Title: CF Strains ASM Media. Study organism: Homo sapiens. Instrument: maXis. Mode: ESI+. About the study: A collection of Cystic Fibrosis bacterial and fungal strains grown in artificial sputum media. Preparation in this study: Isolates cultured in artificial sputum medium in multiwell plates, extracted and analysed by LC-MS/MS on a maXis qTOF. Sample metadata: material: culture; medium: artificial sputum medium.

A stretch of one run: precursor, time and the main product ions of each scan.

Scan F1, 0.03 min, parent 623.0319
269.9340	130
270.9749	107
274.9382	96
291.9431	189
331.9529	98
349.9644	121
351.9609	189
353.9555	117
354.9424	170
369.9713	96
373.9619	116
393.9726	394
395.9690	194
413.9811	205
414.9624	100
415.9724	143
416.9686	162
455.9890	371
457.9833	129
475.9937	446
477.9910	549
478.9906	111
497.9920	105
540.0089	740
541.0144	107
558.0189	439
559.0214	166
623.0325	999

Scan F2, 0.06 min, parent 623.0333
125.9891	84
204.9711	97
208.9678	124
247.9550	84
268.9253	94
270.9968	78
290.0062	79
310.9977	76
331.9601	129
334.9321	80
349.9655	107
351.9597	118
391.9838	82
393.9689	221
395.9678	105
413.9751	134
415.9735	99
433.9837	106
455.9893	328
457.9839	170
475.9916	465
477.9905	178
537.9966	124
540.0061	918
541.0095	111
542.0104	81
558.0165	250
623.0323	999

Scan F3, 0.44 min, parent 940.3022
141.0221	59
144.0691	49
168.0647	66
186.0800	47
204.0621	74
204.0877	89
222.0991	54
246.0975	129
344.0905	110
362.1093	999
363.1147	255
364.1171	54
380.1260	80
381.1192	51
398.1309	112
430.1525	73
440.0582	75
741.2250	51

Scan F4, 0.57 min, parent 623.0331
125.9973	121
183.9566	68
252.7361	71
266.9978	71
274.9656	76
289.9446	125
291.9429	78
331.9493	106
332.9543	78
333.9491	86
351.9625	112
352.9483	88
371.9861	109
393.9774	158
411.9845	74
413.9807	84
415.9750	88
455.9870	151
457.0034	87
475.9947	197
477.9914	298
496.0031	84
540.0077	622
541.0134	217
558.0189	323
620.8912	70
621.4891	72
623.0335	999

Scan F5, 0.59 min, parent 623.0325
105.9899	79
186.9708	137
188.0132	84
291.9388	156
309.9527	125
311.9464	166
351.9562	173
354.9526	104
393.9720	338
395.9690	87
409.9954	87
411.9780	120
413.9805	252
415.9715	126
455.9885	358
457.9809	96
475.9941	257
477.0183	107
477.9915	404
478.9981	96
495.9980	106
540.0086	800
541.0085	94
557.9185	92
558.0168	326
601.3859	88
602.0104	107
623.0316	999

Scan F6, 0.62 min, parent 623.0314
125.9951	127
224.1141	102
232.9910	93
252.9317	89
268.9857	133
289.9475	106
291.9375	141
329.9587	107
333.9495	145
351.9661	100
371.9672	129
393.9713	223
402.1039	123
413.9781	105
415.9799	207
455.9902	371
457.9868	226
459.1638	92
475.9952	335
476.0780	98
477.9933	366
478.9813	97
540.0065	910
541.0110	140
542.0004	97
558.0152	361
558.1479	98
623.0317	999

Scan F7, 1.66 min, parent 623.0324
188.0147	84
206.9688	91
245.9373	159
248.9297	91
250.9651	93
290.0222	100
311.9535	96
331.9507	165
331.9994	114
351.9562	131
353.9536	91
371.9653	89
393.9745	231
396.0365	89
413.9796	168
415.9753	246
455.9838	171
457.9826	170
476.0000	333
477.9882	688
478.9694	145
496.0089	123
540.0096	991
541.0110	185
542.0092	109
558.0193	516
559.0138	104
623.0338	999

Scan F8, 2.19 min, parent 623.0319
204.9834	119
269.9421	119
274.9350	134
287.9483	108
291.9387	203
317.0108	88
320.1046	90
331.9531	120
352.8537	94
353.9598	243
353.9902	100
354.9341	86
393.9706	247
395.9693	131
396.9786	88
413.9800	107
415.9744	236
455.9893	101
457.9800	147
476.0020	226
477.9934	447
478.9919	94
519.9989	97
540.0069	999
541.0109	162
558.0214	301
621.4590	90
623.0302	960

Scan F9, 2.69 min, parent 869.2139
112.0534	182
136.0632	999
152.0584	409
153.0651	145
166.0542	154
176.0838	182
177.9934	182
192.0760	324
216.0947	173
217.0931	157
282.0181	179
312.0403	333
314.2071	160
322.8349	145
332.0769	451
415.2002	166
425.0696	188
426.0836	185
434.1201	173
441.0436	170
465.4259	145
484.0578	160
489.0344	170
514.2588	145
540.0204	218
636.1199	151
714.1103	164
734.1406	154

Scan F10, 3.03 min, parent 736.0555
115.0535	160
126.0531	155
128.0585	166
133.0598	132
136.0667	135
198.1370	139
282.1246	114
283.0970	146
314.1785	116
382.8793	135
435.0189	123
438.2005	112
490.5604	116
498.2289	150
504.2548	114
508.9975	114
521.1783	125
568.6888	128
573.3249	132
579.1368	130
628.0719	123
644.0124	999
645.0208	123
646.0131	148
663.5974	150
685.3203	114
716.3190	130
734.4197	128

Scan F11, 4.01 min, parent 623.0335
143.0858	95
182.9710	91
240.1207	92
254.9306	93
274.9390	104
289.9538	92
290.9301	101
312.0469	95
335.9408	93
351.9593	144
354.9489	96
355.8396	93
371.9700	96
393.9751	242
395.9652	118
413.9755	148
415.9716	134
421.7384	96
455.9919	252
475.9916	263
477.9925	226
478.0754	93
492.2702	99
540.0086	838
541.0101	104
558.0162	292
620.2651	98
623.0324	999

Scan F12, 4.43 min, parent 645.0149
103.0512	481
120.0862	651
133.0897	528
148.1180	509
207.1121	415
264.1954	613
271.0962	669
292.9783	424
302.1438	481
308.9227	575
316.1230	481
321.1760	415
348.1794	622
359.2150	509
368.9246	481
386.8572	424
392.1928	679
396.1433	415
401.2039	443
412.2644	490
454.8211	471
484.8537	434
491.9132	631
540.8749	471
554.9500	434
562.5668	443
592.8027	603
645.0139	999

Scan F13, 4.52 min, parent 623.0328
82.0274	80
102.0568	78
186.9695	78
214.9956	87
269.9412	147
274.9299	78
312.0119	79
331.9555	168
342.9616	120
349.9713	114
350.9593	114
351.9594	100
354.9366	136
393.9726	300
402.4749	94
413.9724	151
415.9771	185
455.9867	165
457.9853	137
475.9944	244
476.1347	85
477.9864	350
480.4690	100
502.1413	89
540.0069	999
541.0098	114
558.0193	202
623.0312	858

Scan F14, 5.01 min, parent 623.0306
127.9918	79
162.9307	78
170.1750	80
194.1253	81
218.1224	80
267.9454	76
269.9377	81
289.9451	150
352.9279	80
366.3818	84
370.1431	87
371.9708	99
393.9711	241
395.9601	110
413.9748	113
415.9742	88
433.9867	81
437.4182	80
455.9902	178
457.9827	132
475.9944	173
476.9888	109
477.9912	285
540.0083	668
541.0124	84
541.1331	76
558.0261	231
623.0333	999

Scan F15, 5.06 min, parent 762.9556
120.0841	125
223.1289	239
257.2212	165
382.1955	128
434.1988	123
523.2114	146
596.8799	182
598.9121	118
603.0201	113
612.8798	283
614.8782	555
615.8764	182
616.8782	262
619.8895	111
630.9040	130
632.8940	116
633.9198	165
634.8757	175
655.0536	120
668.9125	227
669.9219	177
670.9102	999
671.9135	267
672.9042	191
673.9219	154
686.9354	135
688.9187	371
689.9028	128

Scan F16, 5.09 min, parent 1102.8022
187.0703	184
211.1511	148
282.1817	165
318.8329	151
340.1405	140
397.2562	126
423.7294	192
465.1129	129
538.9233	162
540.9064	307
541.9197	129
542.3743	121
542.9293	263
545.8009	143
547.9253	173
560.9011	442
562.8966	999
563.8968	480
564.8957	263
564.9815	159
565.8961	151
580.8994	228
587.2311	170
658.3650	126
898.3218	126
935.2029	154
993.4691	250
1042.9796	151

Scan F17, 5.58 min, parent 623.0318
124.0014	122
185.0308	111
226.9678	106
231.9754	138
235.0769	111
238.9758	111
248.9823	136
268.9985	117
297.0819	148
323.0163	115
331.9532	152
332.9340	141
351.9518	148
391.9754	145
393.9717	210
413.9711	127
415.9775	233
455.9930	279
475.9970	170
476.0645	126
477.9869	359
498.5034	129
540.0073	999
541.0087	203
558.0168	482
559.0225	133
621.4164	834
623.0320	733

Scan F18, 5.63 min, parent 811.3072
103.8681	55
149.8066	35
181.0830	39
293.2064	47
311.2260	40
335.2235	35
343.9416	38
355.2325	33
388.0037	42
391.1582	48
408.4872	34
409.1651	74
412.4986	40
417.6906	41
420.3640	44
422.6535	34
423.3199	33
425.1378	999
426.1402	197
426.2206	44
427.1371	182
428.8429	39
536.0685	37
582.7498	39
627.0863	36
629.0740	40
653.0096	34
808.4201	40

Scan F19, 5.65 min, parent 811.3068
126.9205	94
133.0002	65
140.0983	75
184.0777	94
188.9671	78
200.7843	69
202.0200	84
207.9940	74
272.1214	91
274.2965	65
281.1071	71
325.1709	65
326.1933	85
359.1808	78
388.1796	66
400.8652	65
409.1983	65
415.2887	82
425.1364	999
426.1423	267
426.2133	75
427.1385	121
483.6854	68
534.2011	91
540.9485	75
551.4991	66
571.0994	78
673.0734	77

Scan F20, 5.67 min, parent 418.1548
101.9562	57
124.0878	54
133.0689	57
135.1175	51
153.0352	39
161.0984	68
162.0945	67
173.0944	65
177.1348	66
188.0771	53
190.9532	58
200.8631	46
205.1596	66
209.7578	65
217.1604	138
217.9257	58
218.1632	66
228.1313	65
233.1911	999
234.1919	175
261.1698	44
269.9384	62
271.1841	66
309.1808	56
313.0306	54
335.2812	38
362.1818	48
370.1966	37

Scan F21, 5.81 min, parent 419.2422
95.0870	118
105.0749	132
123.1177	118
149.0144	164
149.1163	116
166.1590	99
188.1155	171
189.0682	150
202.1104	113
227.1537	95
233.1883	134
234.2002	111
236.9828	106
249.1083	95
255.1654	104
257.1220	130
260.9741	139
278.9383	97
295.1324	88
324.2110	139
333.2790	132
359.2110	116
362.2313	109
384.1912	104
386.1301	92
393.2049	120
417.3126	90
419.2447	999

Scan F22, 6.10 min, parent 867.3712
109.1006	25
119.0863	37
135.0346	25
219.0633	27
250.1199	30
330.1802	25
339.1586	59
400.2650	28
409.0943	24
431.2009	25
437.1964	131
438.1991	46
452.6534	27
453.0934	26
453.1679	999
453.2488	29
454.1718	380
455.1679	116
455.2624	33
456.1767	49
457.1773	24
502.7833	32
534.9739	24
647.2067	26
647.3432	26
657.1973	27
762.3984	25
771.5314	24

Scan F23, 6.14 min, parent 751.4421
117.0883	78
130.0868	73
184.0709	95
198.9720	78
203.0558	98
218.8634	63
228.9824	65
231.1684	75
248.1090	75
329.2347	63
335.2205	74
337.2390	108
338.8002	71
340.1663	87
359.1627	83
360.1240	63
360.2259	67
409.2675	67
437.1953	999
437.2842	80
438.1978	525
439.2021	77
475.2032	82
523.3143	63
574.2020	77
613.0640	73
623.0118	66
623.0615	78

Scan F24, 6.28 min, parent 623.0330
151.0086	112
191.9686	114
248.9800	136
266.9945	143
285.9562	121
289.9431	130
291.9371	150
311.9442	168
312.1321	121
351.9571	225
353.9522	128
357.1423	109
373.9704	194
393.9750	237
413.9794	152
415.9749	401
455.9872	296
475.9927	218
476.0309	184
477.9904	367
478.9975	184
540.0075	978
541.0094	141
547.8925	116
558.0218	351
559.0131	127
585.1374	121
623.0314	999

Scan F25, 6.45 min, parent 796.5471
123.1155	229
256.0745	185
264.2696	195
285.1477	165
309.2231	155
339.2095	148
371.1653	202
392.8110	151
449.1075	168
457.1854	165
460.1186	175
518.0382	222
530.3307	182
536.5655	148
582.4856	182
617.2784	182
624.9026	145
629.2582	195
632.2737	158
654.4426	145
686.0959	202
734.3299	239
735.3359	205
739.3086	192
758.3579	175
792.9852	148
794.3628	272
796.5529	999

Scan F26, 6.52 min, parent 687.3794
133.0828	95
139.1448	77
145.9823	129
189.1093	91
218.0112	90
235.0042	95
272.1380	82
300.2925	88
311.7592	87
317.1329	114
317.1564	77
335.1523	313
351.3394	90
353.1678	292
356.1736	104
371.1611	253
372.1810	139
407.9651	93
408.2261	83
409.1927	999
410.1925	103
412.1797	104
413.2600	103
415.2242	85
553.2703	83
554.2433	96
595.3646	85
655.3857	96

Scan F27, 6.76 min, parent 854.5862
88.0409	284
115.0366	260
164.9418	208
177.1404	241
206.0979	213
215.0190	241
274.2113	208
282.9702	260
321.1299	237
345.2000	218
413.1167	237
461.1942	194
480.8834	232
511.7734	270
518.3238	237
529.2559	199
546.2838	204
547.3669	289
592.8321	246
593.3597	289
610.2564	213
667.2079	241
789.5414	241
790.4689	218
809.0063	199
832.0405	246
853.0746	251
854.5922	999

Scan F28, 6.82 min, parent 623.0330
125.9952	103
185.9538	117
186.9696	99
206.9691	103
250.9014	106
269.9441	105
290.9286	99
295.2247	161
331.1900	100
331.9516	136
348.2155	138
349.3217	117
349.9584	164
373.9675	133
393.9710	229
413.9794	196
415.9753	174
433.9832	119
455.9887	110
457.9850	116
475.9951	196
477.9909	318
478.1061	107
478.4539	102
540.0074	999
541.0031	131
558.0214	195
623.0360	930

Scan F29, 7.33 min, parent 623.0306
115.0599	138
167.9421	129
171.1022	125
230.0602	125
260.1714	138
279.1741	167
290.9315	173
291.9568	130
301.1504	154
321.2427	169
331.9485	208
351.9753	150
393.9692	201
411.9672	138
413.9839	175
415.9726	187
439.0789	144
455.7286	129
475.9946	214
477.9935	286
483.3674	210
526.2829	220
540.0081	829
540.0552	150
558.0114	358
620.3347	152
621.3296	185
623.0319	999

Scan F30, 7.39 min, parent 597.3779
95.0929	78
135.0784	80
135.1177	80
151.0134	88
162.0997	88
180.9920	80
191.1815	94
203.1065	88
215.1442	77
224.0636	80
242.2867	78
245.1429	80
253.1469	86
271.1676	77
277.1617	93
301.1423	511
302.1416	124
311.1522	96
319.2271	999
320.2277	384
321.2115	81
354.1992	90
406.2604	88
415.2565	86
476.1173	77
553.2140	89
594.9195	82
595.3812	319
